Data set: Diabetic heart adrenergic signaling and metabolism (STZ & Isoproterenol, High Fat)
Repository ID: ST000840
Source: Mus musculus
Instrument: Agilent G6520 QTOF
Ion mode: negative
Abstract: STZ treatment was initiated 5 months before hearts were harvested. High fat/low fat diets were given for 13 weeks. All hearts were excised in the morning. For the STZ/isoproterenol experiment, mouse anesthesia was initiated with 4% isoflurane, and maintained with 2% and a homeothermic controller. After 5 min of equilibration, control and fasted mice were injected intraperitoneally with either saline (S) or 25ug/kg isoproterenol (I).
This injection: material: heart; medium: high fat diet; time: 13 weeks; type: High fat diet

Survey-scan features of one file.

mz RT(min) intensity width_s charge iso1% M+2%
339.015 14.02 9.0e3 9 1 14 -
317.034 14.04 4.3e4 8 1 12 10
301.060 14.04 1.6e4 8 1 11 -
354.990 14.04 1.5e4 7 1 17 17
185.997 14.07 5.3e3 14 - - -
146.043 14.11 7.2e5 10 1 6 1
128.033 14.11 9.9e4 10 1 7 1
102.054 14.11 9.2e4 10 1 7 1
331.049 14.11 9.2e4 9 1 12 10
369.004 14.11 3.8e4 9 1 12 16
315.075 14.11 3.2e4 9 1 13 -
353.030 14.11 2.2e4 10 1 12 -
406.960 14.11 2.1e4 11 1 12 23
168.024 14.12 2.3e4 14 1 7 -
390.986 14.12 1.8e4 11 1 13 -
375.013 14.12 5.6e3 11 1 18 -
575.991 14.12 5.5e3 9 1 19 -
183.998 14.14 5.9e4 14 1 7 -
239.963 14.16 5.2e3 15 1 10 -
257.929 14.17 5.6e3 16 - - -
220.882 14.34 6.2e3 70 - - -
154.913 14.34 4.8e3 55 - - -
236.856 14.39 7.0e3 49 - - -
239.029 15.13 7.7e3 10 1 10 9
445.045 15.43 1.6e4 11 1 16 -
344.026 15.66 1.2e4 25 1 15 16
306.071 15.71 1.0e5 28 - - -
308.069 15.71 6.8e3 27 1 13 -
328.052 15.73 8.1e3 28 - - -
272.083 15.75 5.7e3 24 1 18 -
168.039 15.75 5.4e3 19 1 14 -
307.073 15.78 1.4e4 27 - - -
140.009 16.31 1.1e4 14 1 9 -
425.073 18.30 8.1e3 14 1 21 14
318.070 18.48 2.8e4 20 1 15 8
232.920 18.53 2.1e4 121 - - -
286.906 18.55 7.6e3 115 - - -
208.930 18.65 5.5e3 131 - - -
224.019 18.67 5.5e4 8 1 9 6
124.005 18.67 1.8e4 9 1 4 6
613.128 18.81 8.5e3 9 1 22 8
174.037 18.88 5.3e4 8 - - -
130.048 18.88 1.1e4 8 1 9 -
606.062 18.93 2.9e4 10 1 21 7
399.092 19.00 5.9e4 9 1 17 9
147.027 19.01 2.1e4 6 1 7 -
129.017 19.01 6.9e3 5 - - -
236.983 19.11 1.3e4 19 1 13 -
133.011 19.13 1.8e5 14 1 5 -
115.001 19.13 6.4e4 14 1 5 -
275.016 19.13 4.9e4 8 1 10 4
279.029 19.13 8.1e3 8 1 7 -
314.960 19.13 7.8e3 22 1 21 -
119.027 19.13 7.7e3 12 - - -
308.986 19.13 5.6e3 8 1 17 13
135.026 19.15 1.7e4 12 - - -
137.025 19.15 1.6e4 13 - - -
71.013 19.15 1.5e4 14 1 5 -
274.020 19.15 1.2e4 8 - - -
560.070 19.33 5.8e4 10 1 18 5
582.051 19.33 7.5e3 9 1 21 8
229.007 19.41 1.2e5 9 1 6 -
459.023 19.41 3.6e4 7 1 13 -
96.968 19.41 2.9e4 9 - - -
138.977 19.41 1.6e4 10 1 3 -
384.960 19.41 1.4e4 10 1 18 -
270.962 19.41 1.1e4 9 1 12 10
306.984 19.43 8.9e3 9 1 12 -
78.958 19.44 5.2e3 12 - - -
401.019 19.46 3.0e4 8 1 10 -
192.984 19.48 5.1e3 11 - - -
171.003 19.49 1.1e5 10 1 4 -
343.014 19.49 2.0e4 8 1 8 -
212.959 19.49 6.5e3 11 - - -
326.956 19.51 1.9e4 10 1 16 12
248.979 19.51 6.5e3 10 - - -
784.136 19.54 4.0e4 12 1 35 10
265.037 19.56 1.4e4 9 - - -
358.086 19.56 6.7e3 27 - - -
173.004 19.56 5.1e3 9 - - -
289.028 19.59 7.2e3 8 1 10 -
357.083 19.61 4.5e4 29 - - -
489.033 19.61 5.2e3 8 1 14 -
259.018 19.63 5.7e4 11 1 9 2
210.997 19.63 7.8e3 9 1 6 -
382.094 19.68 3.4e4 12 1 20 3
309.096 19.76 7.9e3 10 1 19 8
266.935 19.76 5.4e3 8 - - -
324.940 19.78 4.8e3 15 1 14 -
322.039 19.81 6.6e3 9 - - -
304.056 19.84 7.0e3 11 - - -
323.023 19.86 4.0e4 10 1 12 4
306.070 19.86 1.3e4 22 - - -
649.088 19.86 9.7e3 11 1 28 22
611.135 19.88 1.7e5 12 1 25 14
305.063 19.88 1.3e4 12 2 33 -
633.115 19.89 2.0e4 12 1 28 17
288.941 19.94 6.6e3 5 - - -
172.954 20.03 9.8e3 261 - - -
232.920 20.04 2.3e4 15 - - -
286.907 20.06 7.8e3 14 - - -
208.931 20.06 4.9e3 16 1 13 50
230.993 20.16 5.1e3 8 - - -
368.031 20.21 1.8e4 10 1 16 3
404.007 20.21 7.8e3 11 1 15 -
384.004 20.21 7.6e3 10 - - -
502.002 20.22 1.6e4 8 1 23 -
715.088 20.22 9.5e3 8 1 30 -
406.011 20.22 8.9e3 9 1 18 -
134.045 20.22 6.5e3 11 1 16 -
579.979 20.22 4.9e3 6 1 33 -
346.050 20.24 5.1e5 11 1 12 2
693.107 20.24 5.8e4 7 1 28 7
361.068 20.24 2.8e4 11 - - -
424.026 20.24 1.8e4 9 1 19 -
708.126 20.24 6.8e3 7 1 15 -
558.055 20.27 1.5e4 12 1 17 -
503.990 20.27 8.8e3 5 1 22 -
481.979 20.27 5.1e3 7 1 21 -
444.025 20.29 4.5e4 6 1 15 -
466.006 20.29 1.3e4 7 - - -
563.977 20.29 5.8e3 6 - - -
112.935 20.34 3.3e4 8 - - -
198.915 20.39 9.0e3 35 - - -
216.924 20.41 1.5e4 32 - - -
176.933 20.44 1.1e4 30 - - -
334.873 20.44 6.4e3 28 1 9 -
194.941 20.46 5.3e3 23 - - -
236.899 20.47 1.7e4 38 - - -
254.909 20.47 9.4e3 39 - - -
174.943 20.59 1.4e4 53 - - -
314.882 20.59 9.5e3 40 - - -
296.866 20.74 8.2e3 38 - - -
312.885 20.97 1.0e4 27 1 17 -
234.909 20.99 1.7e4 35 - - -
229.007 20.99 6.0e3 117 - - -
294.876 21.00 7.5e3 30 - - -
252.919 21.04 5.8e3 42 - - -
306.071 21.17 6.9e3 41 1 16 -
208.930 21.38 4.9e3 26 - - -
286.906 21.45 8.1e3 25 - - -
232.920 21.47 2.4e4 26 - - -
509.082 21.55 6.3e3 9 - - -
362.044 21.60 5.2e4 11 1 14 3
194.902 21.60 2.6e4 9 - - -
272.878 21.60 1.3e4 8 1 25 17
134.892 21.60 6.0e3 9 - - -
176.892 21.60 5.6e3 8 - - -
710.084 21.65 1.1e4 12 1 32 7
445.003 21.72 6.1e3 31 1 18 -
696.076 21.73 2.8e4 26 1 26 6
210.997 21.73 6.4e3 33 - - -
1043.113 21.77 9.6e3 25 1 44 15
580.961 21.77 6.0e3 24 - - -
347.034 21.78 6.9e5 33 1 12 -
425.009 21.78 2.8e4 25 1 19 -
503.986 21.78 5.9e3 24 - - -
1065.095 21.78 5.5e3 25 - - -
695.073 21.80 1.1e5 26 - - -
717.054 21.80 2.1e4 30 1 29 -
135.028 21.80 9.3e3 32 - - -
733.028 21.80 7.7e3 29 1 26 14
370.017 21.82 5.6e3 36 - - -
502.985 21.85 2.2e4 24 - - -
406.996 21.85 1.4e4 33 1 20 -
404.990 21.85 6.3e3 37 - - -
369.014 21.87 4.1e4 36 - - -
384.987 21.88 1.4e4 36 - - -
562.950 21.88 5.9e3 23 - - -
446.957 22.01 2.4e4 11 1 25 10
195.901 22.01 8.8e3 13 - - -
194.902 22.03 5.0e4 13 - - -
134.892 22.03 1.5e4 9 - - -
176.891 22.03 1.1e4 12 - - -
273.877 22.03 6.0e3 14 - - -
272.877 22.05 2.7e4 13 - - -
116.927 22.05 7.9e3 12 - - -
350.854 22.05 6.0e3 15 1 28 26
136.889 22.05 5.6e3 9 - - -
289.062 22.23 6.4e4 8 1 12 -
271.052 22.23 5.9e4 8 1 12 2
405.065 22.25 5.8e3 10 1 16 -
336.011 22.26 7.5e3 9 - - -
588.133 22.26 4.8e3 6 1 26 -
298.064 22.28 1.7e5 8 1 10 2
662.144 22.28 2.5e4 8 1 27 15
358.029 22.28 1.3e4 8 1 18 6
330.569 22.28 8.2e3 8 2 35 -
320.045 22.28 6.2e3 8 1 17 -
597.135 22.28 5.5e3 6 1 23 -
436.006 22.30 5.8e3 8 1 23 17
205.031 22.50 5.0e3 9 1 10 -
191.016 22.60 8.4e4 12 1 8 2
197.036 22.60 3.9e4 11 - - -
372.964 22.60 2.5e4 13 1 22 12
111.007 22.60 1.8e4 12 1 8 -
294.988 22.60 1.8e4 13 1 14 7
116.023 22.60 8.5e3 12 - - -
301.008 22.60 7.4e3 11 1 10 -
450.940 22.60 5.0e3 15 1 26 19
378.984 22.63 1.1e4 14 - - -
371.967 22.63 6.3e3 13 - - -
426.014 24.32 7.3e4 12 1 13 3
447.995 24.32 8.3e3 13 1 17 7
338.982 24.49 1.5e4 11 1 8 4
462.058 25.02 6.4e4 11 1 18 4
230.525 25.02 2.2e4 13 2 19 -
484.039 25.02 8.3e3 13 1 20 5
260.508 25.02 6.3e3 10 2 20 -
308.501 25.03 1.1e4 13 2 31 -
292.886 25.05 5.7e3 234 - - -
154.944 25.50 1.1e4 315 - - -
172.954 25.75 1.6e4 312 - - -
258.916 26.01 7.7e3 329 1 18 -
336.892 26.08 5.9e3 233 - - -
426.015 26.61 2.1e4 13 1 14 4
286.906 26.62 8.5e3 126 - - -
232.920 26.69 2.4e4 272 - - -
208.930 26.71 5.3e3 134 - - -
59.014 26.87 1.0e4 12 - - -
325.027 26.87 9.8e3 13 1 19 40
289.052 26.87 8.0e3 13 1 21 -
211.075 26.89 3.5e4 10 1 18 5
93.033 26.89 2.4e4 10 1 7 -
271.096 26.89 9.6e3 11 1 24 7
565.262 26.92 7.6e3 15 1 32 -
591.281 26.94 7.5e3 18 - - -
637.318 27.02 2.5e4 10 1 35 13
248.968 27.04 5.0e3 39 - - -
567.278 27.06 6.8e3 10 1 33 14
285.093 27.09 1.4e4 11 1 23 12
593.292 27.12 1.7e4 11 1 35 13
643.307 27.14 1.9e4 10 1 35 13
617.295 27.14 6.0e3 12 1 38 -
619.307 27.22 3.2e4 19 1 37 -
265.143 27.24 1.1e4 8 1 14 5
465.120 27.30 1.0e4 15 1 43 22
521.098 27.30 5.2e3 21 1 36 24
421.219 27.32 1.3e4 8 1 21 -
519.100 27.32 9.4e3 23 - - -
279.227 27.35 1.6e4 23 1 23 -
293.174 27.35 4.8e3 10 1 20 -
595.307 27.39 8.0e3 13 1 35 14
325.178 27.39 5.0e3 9 1 23 -
621.322 27.45 8.9e4 14 1 32 12
405.148 27.45 6.9e4 15 1 33 13
441.124 27.47 8.0e4 14 1 31 42
255.228 27.47 2.8e4 11 1 18 2
281.243 27.49 2.0e4 26 1 20 -
283.259 27.72 1.4e4 15 1 25 -
515.142 27.83 6.4e3 17 1 44 56
559.462 27.85 7.9e3 42 - - -
886.535 27.87 1.7e4 58 - - -
885.532 27.93 3.2e4 56 - - -
834.513 27.97 7.3e4 68 - - -
836.521 27.97 1.2e4 113 - - -
835.516 28.03 3.7e4 69 - - -
862.536 28.07 2.5e4 75 - - -
923.487 28.10 7.7e3 24 1 48 -
861.533 28.13 4.8e4 73 - - -
863.538 28.18 8.2e3 76 - - -
635.196 28.42 4.7e4 25 1 48 52
599.221 28.43 1.5e4 22 1 53 23
331.261 28.73 5.3e3 76 - - -
695.161 28.78 6.3e3 35 - - -
864.556 28.81 5.4e3 179 1 47 -
893.593 28.98 4.9e3 190 - - -
892.589 29.03 8.5e3 197 - - -
887.548 29.11 4.0e4 89 1 54 18
894.571 29.16 1.8e4 192 - - -
811.516 29.16 1.4e4 66 - - -
895.573 29.21 1.0e4 192 - - -
810.513 29.24 2.8e4 66 - - -
829.269 29.72 7.3e3 57 - - -
793.294 29.72 5.7e3 39 - - -
830.272 29.77 5.0e3 48 - - -
831.269 29.79 4.9e3 54 - - -
762.493 29.94 4.8e4 165 - - -
763.497 30.02 2.3e4 162 - - -
789.513 30.11 1.8e4 170 - - -
786.514 30.16 5.7e3 63 1 50 -
788.509 30.22 3.6e4 165 - - -
790.517 30.27 6.0e3 156 - - -
913.563 30.75 5.7e3 58 - - -
837.531 30.97 5.0e3 69 - - -
812.528 31.00 6.4e3 64 1 52 32
836.528 31.02 8.9e3 63 - - -
792.545 31.02 7.9e3 243 1 57 -
794.538 31.80 1.1e4 203 - - -
795.541 31.96 5.5e3 190 - - -
838.543 32.08 5.4e3 100 1 50 -
738.492 32.28 1.1e4 99 - - -
818.574 32.39 7.2e3 202 - - -
739.495 32.39 5.6e3 91 - - -
746.499 32.66 7.5e4 92 - - -
765.512 32.79 1.2e4 92 - - -
747.502 32.89 3.4e4 96 - - -
764.509 32.94 2.5e4 87 - - -
772.515 33.14 4.0e4 65 - - -
773.518 33.21 2.0e4 67 - - -
714.495 33.26 7.2e3 51 - - -
774.525 33.26 6.5e3 127 - - -
869.590 33.37 9.0e3 205 - - -
279.228 33.41 1.6e4 120 - - -
870.571 33.47 2.2e4 203 1 51 -
868.577 33.49 1.5e4 312 - - -
740.509 33.59 8.2e3 51 1 52 19
723.500 33.87 1.0e4 57 - - -
722.499 33.92 2.0e4 54 - - -
844.563 34.00 1.7e4 195 1 56 -
748.514 34.15 2.4e4 69 1 53 -
821.556 34.15 7.7e3 247 - - -
820.553 34.20 1.5e4 250 - - -
822.547 34.35 6.9e3 86 - - -
